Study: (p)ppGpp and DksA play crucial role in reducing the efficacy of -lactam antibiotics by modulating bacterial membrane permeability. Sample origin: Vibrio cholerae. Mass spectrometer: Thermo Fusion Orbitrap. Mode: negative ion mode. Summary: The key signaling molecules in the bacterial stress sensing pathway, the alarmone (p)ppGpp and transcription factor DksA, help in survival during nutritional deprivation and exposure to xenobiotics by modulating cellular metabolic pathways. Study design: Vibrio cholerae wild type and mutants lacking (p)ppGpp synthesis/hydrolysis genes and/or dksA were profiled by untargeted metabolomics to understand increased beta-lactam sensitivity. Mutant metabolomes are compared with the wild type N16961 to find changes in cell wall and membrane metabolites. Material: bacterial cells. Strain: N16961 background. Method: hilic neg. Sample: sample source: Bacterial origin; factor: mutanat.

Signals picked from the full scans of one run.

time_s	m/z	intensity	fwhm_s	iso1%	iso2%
182	127.0763	1.9e4	14	-	-
182	457.2670	1.9e4	7	-	-
182	252.9703	1.8e4	12	-	-
182	314.1724	1.6e4	7	-	-
182	156.0665	1.5e4	9	-	-
182	312.1930	1.4e4	7	-	-
182	159.0297	1.4e4	9	-	-
182	179.0560	1.2e4	11	-	-
182	192.0514	1.2e4	11	-	-
182	227.9606	1.2e4	7	-	-
182	232.0827	1.2e4	9	-	-
182	221.0933	1.1e4	11	-	-
182	173.0454	1.0e4	7	-	-
182	471.2827	1.0e4	11	-	-
182	275.0177	9.2e3	11	-	-
182	380.8893	8.0e3	115	-	-
182	165.0322	7.7e3	11	-	-
182	393.0444	7.6e3	7	-	-
182	421.1102	7.3e3	11	-	-
182	343.1037	5.1e3	9	-	-
184	304.1516	3.2e4	9	-	-
184	203.1037	2.5e4	7	-	-
184	294.1229	1.8e4	9	-	-
184	406.1987	1.6e4	9	-	-
184	151.0260	1.6e4	9	-	-
184	400.2205	1.3e4	7	-	-
184	324.9058	1.3e4	12	-	-
184	453.1266	1.2e4	7	-	-
184	326.9030	1.1e4	11	-	-
184	400.8355	1.1e4	14	-	-
184	205.0653	9.6e3	7	-	-
184	223.0824	9.0e3	23	-	-
184	212.0751	8.2e3	96	-	-
184	248.1739	8.1e3	129	-	-
184	207.0510	7.0e3	9	-	-
184	113.0355	6.7e3	14	-	-
184	416.8475	6.3e3	18	-	-
184	191.0561	6.1e3	26	-	-
184	112.0402	6.0e3	28	-	-
184	375.1887	5.6e3	9	-	-
186	325.1845	4.3e4	136	18	-
186	473.2183	4.0e4	71	28	-
186	243.0277	3.4e4	9	-	-
186	141.9236	2.8e4	129	-	-
186	277.9922	2.1e4	14	-	-
186	467.2441	1.9e4	32	38	-
186	332.1618	1.6e4	12	-	-
186	262.0183	1.5e4	9	-	-
186	234.9992	1.3e4	16	-	-
186	332.0787	1.3e4	7	-	-
186	255.0889	1.1e4	16	-	-
186	398.8384	9.0e3	9	-	-
186	435.1524	8.8e3	20	-	-
186	276.9659	7.9e3	14	-	-
186	474.7682	6.6e3	11	-	-
186	688.4925	6.2e3	12	-	-
186	402.8326	5.5e3	11	-	-
186	242.2208	5.0e3	21	-	-
187	358.1986	3.8e4	11	-	-
187	297.1532	3.3e4	35	-	-
187	301.1519	2.9e4	9	-	-
187	98.9667	2.6e4	18	-	-
187	162.9398	2.2e4	11	-	-
187	191.1077	1.9e4	35	-	-
187	242.9855	1.8e4	46	-	-
187	135.0450	1.7e4	62	-	-
187	121.9439	1.3e4	11	-	-
187	279.2331	1.2e4	136	-	-
187	616.4481	1.1e4	9	-	-
187	294.1793	1.0e4	28	-	-
187	285.7833	1.0e4	18	-	-
187	507.5814	1.0e4	7	-	-
187	177.0920	1.0e4	175	-	-
187	185.1547	9.1e3	60	-	-
187	114.9339	8.7e3	9	-	-
187	185.0567	7.8e3	14	-	-
187	372.9885	7.8e3	27	-	-
187	342.9999	7.3e3	7	-	-
187	493.6046	5.9e3	7	-	-
189	94.9249	5.3e4	12	-	-
189	119.9468	4.2e4	12	-	-
189	330.6998	4.1e4	11	-	-
189	411.1079	3.3e4	12	25	37
189	316.7230	3.3e4	14	-	-
189	257.0893	3.0e4	20	-	-
189	408.6269	2.9e4	11	-	-
189	482.5594	2.8e4	11	-	-
189	318.7202	2.7e4	12	-	-
189	406.6296	2.6e4	12	-	-
189	205.1598	2.6e4	104	-	-
189	146.9658	2.5e4	12	-	-
189	137.9178	2.4e4	14	-	-
189	410.6241	2.0e4	9	-	-
189	209.0125	2.0e4	9	-	-
189	558.4894	1.7e4	7	-	-
189	540.5179	1.6e4	11	-	-
189	359.7160	1.5e4	12	-	-
189	320.0850	1.5e4	12	-	-
189	375.1312	1.5e4	25	-	-
189	314.7310	1.4e4	9	-	-
189	173.0568	1.4e4	9	-	-
189	554.4948	1.4e4	9	-	-
189	614.4507	1.3e4	7	-	-
189	464.5874	1.3e4	11	-	-
189	630.4249	1.3e4	11	-	-
189	283.7862	1.3e4	11	-	-
189	91.0300	1.3e4	37	-	-
189	357.7188	1.2e4	14	-	-
189	690.3805	1.2e4	9	-	-
189	478.5651	1.1e4	7	-	-
189	126.0171	1.1e4	27	-	-
189	509.5784	1.1e4	7	-	-
189	468.5822	1.1e4	9	-	-
189	688.3834	1.1e4	9	-	-
189	704.3574	1.0e4	9	-	-
189	632.4219	1.0e4	7	-	-
189	158.9117	9.9e3	20	-	-
189	706.3545	9.8e3	7	-	-
189	96.0089	9.7e3	78	-	-
189	230.1147	9.6e3	7	-	-
189	312.7337	9.5e3	9	-	-
189	141.0920	9.5e3	159	-	-
189	361.7134	9.3e3	32	-	-
189	486.5538	9.1e3	7	-	-
189	560.4866	8.8e3	7	-	-
189	708.3516	8.5e3	7	-	-
189	692.3780	8.5e3	7	-	-
189	238.8011	8.4e3	9	-	-
189	168.8575	8.1e3	9	-	-
189	209.8535	7.9e3	7	-	-
189	433.6485	7.5e3	7	-	-
189	244.9825	7.3e3	23	-	-
189	686.3867	6.9e3	9	-	-
189	394.6500	6.9e3	7	-	-
189	278.1148	6.8e3	12	-	-
189	160.9113	6.8e3	27	-	-
189	207.1391	6.3e3	23	-	-
189	372.2142	6.2e3	9	-	-
189	80.9166	6.1e3	16	-	-
189	435.6459	5.8e3	7	-	-
189	470.5799	5.7e3	7	-	-
189	112.9991	5.0e3	34	-	-
189	267.2331	4.9e3	28	-	-
191	247.1705	4.6e4	181	-	-
191	269.2488	1.5e4	161	-	-
191	542.5154	1.3e4	11	-	-
191	538.5204	1.2e4	9	-	-
191	109.0406	1.2e4	119	-	-
191	297.2437	1.2e4	129	-	-
191	300.7490	9.1e3	9	-	-
191	348.9254	7.5e3	55	-	-
191	290.8405	7.3e3	9	-	-
191	382.8864	7.2e3	129	-	-
191	322.0813	6.3e3	9	-	-
191	674.4077	5.8e3	7	-	-
191	173.0042	5.6e3	9	-	-
193	276.8248	1.0e4	7	-	-
193	139.9754	7.7e3	154	-	-
193	268.7931	7.1e3	7	-	-
193	164.8391	6.6e3	18	-	-
193	124.0014	6.3e3	46	-	-
193	248.0444	6.2e3	42	-	-
193	292.8378	5.3e3	11	-	-
193	219.1755	4.9e3	14	-	-
194	127.0011	5.1e4	55	-	-
194	472.8974	1.2e4	35	-	-
194	640.7311	9.5e3	18	-	-
194	524.8480	9.3e3	19	-	-
194	600.7778	8.4e3	16	-	-
194	712.6666	7.6e3	11	-	-
194	300.8693	7.0e3	11	-	-
194	714.6635	6.8e3	18	-	-
194	93.0344	6.0e3	151	-	-
194	676.7079	5.9e3	9	-	-
194	698.6895	5.4e3	9	-	-
196	488.8714	4.1e4	37	11	109
196	450.9155	3.9e4	37	-	-
196	452.9127	3.8e4	37	-	-
196	564.8013	2.3e4	25	-	-
196	492.8660	1.9e4	39	-	-
196	474.8946	1.6e4	23	-	-
196	562.8041	1.5e4	37	-	-
196	548.8273	1.4e4	11	-	-
196	638.7340	1.3e4	12	-	-
196	377.9862	9.5e3	32	-	-
196	441.9578	8.1e3	35	-	-
196	215.0327	7.7e3	19	-	-
196	528.8426	6.3e3	18	-	-
196	494.8636	5.3e3	28	-	-
198	136.8918	4.9e4	14	-	-
198	756.9520	1.6e4	30	-	-
198	454.9099	1.5e4	37	-	-
198	440.9806	1.3e4	34	-	-
198	868.8595	9.9e3	30	-	-
198	514.9131	8.4e3	32	-	-
198	423.0094	8.1e3	32	-	-
198	622.7598	6.8e3	12	-	-
198	780.9314	6.5e3	26	-	-
198	506.9705	5.9e3	30	-	-
198	200.1737	5.8e3	74	-	-
198	906.8151	5.4e3	12	-	-
200	400.9620	1.8e4	35	-	-
200	445.1215	1.8e4	32	-	-
200	463.0278	1.7e4	30	-	-
200	566.7985	1.1e4	37	-	-
200	408.9937	1.1e4	30	-	-
200	760.9467	9.7e3	30	-	-
200	267.1144	9.2e3	14	-	-
200	724.9705	9.1e3	25	-	-
200	500.8976	9.1e3	34	-	-
200	512.9157	8.7e3	32	-	-
200	326.0357	8.2e3	30	-	-
200	669.0429	7.7e3	26	-	-
200	650.0436	7.6e3	26	-	-
200	408.9465	5.6e3	46	-	-
200	477.9344	5.4e3	28	-	-
200	482.9261	5.0e3	16	-	-
201	378.9801	4.5e4	35	-	-
201	720.9754	3.1e4	30	-	-
201	160.0614	2.5e4	9	-	-
201	758.9494	2.3e4	30	-	-
201	304.0476	2.2e4	34	-	-
201	434.9964	1.9e4	34	-	-
201	254.0800	1.5e4	7	-	-
201	684.0234	1.3e4	30	-	-
201	522.9446	1.2e4	35	-	-
201	687.0137	1.1e4	28	-	-
201	832.8821	9.0e3	30	-	-
201	870.8571	8.9e3	28	-	-
201	794.9074	8.4e3	28	-	-
201	710.0386	7.5e3	26	-	-
201	451.0102	6.3e3	28	-	-
201	740.9781	6.2e3	30	-	-
201	201.8020	6.2e3	34	-	-
201	136.0344	5.7e3	23	-	-
203	398.9648	2.4e4	37	-	-
203	722.9729	2.4e4	30	-	-
203	426.9649	1.7e4	34	-	-
203	433.0382	1.1e4	28	-	-
203	357.2146	9.4e3	9	-	-
203	757.9557	5.9e3	14	-	-
203	169.0870	5.3e3	18	-	-
203	952.1028	5.2e3	21	-	-
205	685.0169	4.2e4	30	-	-
205	367.0488	1.9e4	32	-	-
205	397.0801	9.2e3	39	-	-
205	742.9757	8.6e3	28	-	-
205	385.0094	6.5e3	30	-	-
205	798.9029	6.1e3	26	-	-
205	703.0220	5.6e3	23	-	-
207	645.0639	5.1e4	30	26	71
207	796.9051	1.6e4	28	-	-
207	667.0459	1.4e4	30	-	-
207	879.1675	1.2e4	26	-	-
207	706.9989	1.1e4	28	-	-
207	415.9422	1.0e4	41	-	-
207	731.0044	9.4e3	28	-	-
207	434.9416	8.6e3	34	-	-
207	345.0015	8.2e3	30	-	-
207	306.0447	7.9e3	32	-	-
207	794.9266	6.7e3	26	-	-
207	866.8613	6.5e3	25	-	-
208	424.9676	3.5e4	34	-	-
208	720.9937	2.4e4	30	26	46
208	267.1298	1.4e4	23	-	-
208	267.0220	1.1e4	19	-	-
208	598.1503	9.2e3	25	-	-
208	612.0876	8.0e3	26	-	-
208	350.0801	6.9e3	23	-	-
208	778.9343	6.3e3	23	-	-
208	266.8167	5.3e3	23	-	-
208	641.0981	5.2e3	23	-	-
208	588.8459	5.2e3	16	-	-
210	342.0095	3.7e4	34	-	-
210	335.0611	3.7e4	34	-	-
210	152.9957	3.2e4	9	-	-
210	368.0251	2.2e4	34	-	-
210	353.0332	1.5e4	30	-	-
210	953.1003	1.1e4	16	-	-
210	498.9003	1.0e4	34	-	-
210	686.0205	1.0e4	26	-	-
210	723.9757	8.5e3	26	-	-
210	633.0661	8.1e3	30	-	-
210	352.0899	6.3e3	26	-	-
210	755.0489	5.5e3	25	-	-
210	596.8773	5.1e3	11	-	-
212	127.0011	4.8e4	18	-	-
212	449.0121	3.7e4	32	17	-
212	438.9832	2.7e4	34	15	-
212	718.9966	2.3e4	30	-	-
212	344.0068	1.5e4	34	-	-
212	951.1008	1.3e4	26	-	-
212	721.9781	9.0e3	28	-	-
212	532.9734	7.5e3	28	-	-
212	524.9422	7.4e3	32	-	-
212	222.0633	6.5e3	21	-	-
212	747.0179	5.0e3	21	-	-
214	349.0767	4.1e4	30	-	-
214	327.0293	1.9e4	34	-	-
214	265.9157	1.3e4	14	-	-
214	265.9199	8.8e3	18	-	-
214	185.0568	7.5e3	16	-	-
214	745.0204	6.9e3	23	-	-
216	593.1133	1.9e4	30	23	33
216	657.0720	1.8e4	26	27	-
216	671.0876	1.5e4	26	-	-
216	705.0015	1.3e4	30	-	-
216	879.1449	1.1e4	19	-	-
216	839.2124	9.6e3	18	-	-
216	649.0582	9.5e3	25	-	-
216	483.1482	8.8e3	11	-	-
216	379.9835	7.2e3	32	-	-
216	733.0019	5.8e3	23	-	-
216	276.1022	5.4e3	11	-	-
216	244.1305	4.9e3	28	-	-
217	877.1683	3.6e4	26	43	-
217	352.0383	2.6e4	32	-	-
217	631.0693	2.1e4	30	-	-
217	841.1913	1.8e4	25	35	-
217	803.2357	1.7e4	21	-	-
217	915.1229	1.2e4	25	39	-
217	719.9993	7.3e3	26	-	-
217	636.1059	6.3e3	25	-	-
217	282.0847	6.0e3	26	-	-
217	655.1136	5.9e3	18	-	-
219	173.0819	2.7e4	14	-	-
219	557.1364	1.9e4	28	-	-
219	267.0189	1.9e4	28	-	-
219	418.1232	1.5e4	11	-	-
219	267.1247	1.3e4	7	-	-
219	346.9998	1.0e4	34	-	-
219	267.0278	8.6e3	9	-	-
219	546.9889	7.0e3	34	-	-
219	427.9153	5.0e3	16	-	-
221	231.1351	5.3e4	12	-	-
221	133.0154	4.9e4	7	-	-
221	456.0790	2.3e4	11	-	-
221	267.1198	1.1e4	28	-	-
221	540.0405	6.9e3	9	-	-
221	265.0585	5.2e3	25	-	-
221	342.0033	4.8e3	25	-	-
223	565.9884	2.3e4	12	-	-
223	567.9854	2.0e4	12	-	-
223	530.0117	1.5e4	11	-	-
223	528.0325	1.3e4	12	-	-
223	601.9652	1.2e4	11	-	-
223	603.9622	1.1e4	12	-	-
223	492.0557	1.1e4	12	-	-
223	380.9775	1.1e4	35	-	-
223	262.0393	1.0e4	9	-	-
223	530.0295	8.1e3	11	-	-
223	340.0724	7.3e3	11	-	-
223	358.1986	6.6e3	25	-	-
223	85.0041	6.4e3	78	-	-
223	603.9443	6.3e3	11	-	-
224	641.9180	7.6e3	12	-	-
224	715.8510	7.3e3	12	-	-
224	639.9210	7.3e3	14	-	-
224	361.0090	6.8e3	34	-	-
224	712.6660	5.4e3	9	-	-
224	191.0561	5.1e3	30	-	-
226	151.0453	5.4e4	23	-	-
226	187.0976	2.8e4	11	-	-
228	333.8841	4.7e4	18	-	-
228	296.1002	2.0e4	28	-	-
228	307.9363	1.6e4	19	-	-
228	336.1586	9.1e3	11	-	-
228	558.8659	6.0e3	11	-	-
230	234.0036	2.7e4	19	-	-
230	317.9102	2.6e4	18	-	-
230	261.9486	1.7e4	16	-	-
230	248.0193	1.7e4	21	-	-
230	208.0008	1.4e4	18	-	-
230	304.0634	1.0e4	20	-	-
230	560.8634	9.0e3	14	-	-
230	283.9305	8.7e3	16	-	-
230	709.5391	7.4e3	9	-	-
230	120.9287	6.9e3	41	-	-
230	331.9808	5.6e3	16	-	-
230	312.7337	5.1e3	12	-	-
230	303.9332	5.1e3	11	-	-
231	223.9748	5.1e4	18	12	34
231	299.9046	3.3e4	18	-	-
231	337.8785	1.9e4	18	-	-
231	181.0479	1.9e4	23	-	-
231	162.9398	1.6e4	46	-	-
231	281.9335	1.4e4	18	-	-
231	130.9573	1.3e4	60	-	-
231	245.9746	1.2e4	12	-	-
231	168.8575	1.0e4	57	-	-
231	447.7700	8.4e3	12	-	-
231	309.9338	8.0e3	16	-	-
231	366.7704	7.7e3	50	-	-
231	208.9346	6.7e3	55	-	-
231	324.9138	6.5e3	62	-	-
231	213.0379	6.5e3	12	-	-
231	705.5446	6.2e3	9	-	-
231	209.8535	6.1e3	57	-	-
231	371.8400	6.0e3	12	-	-
231	173.0042	6.0e3	23	-	-
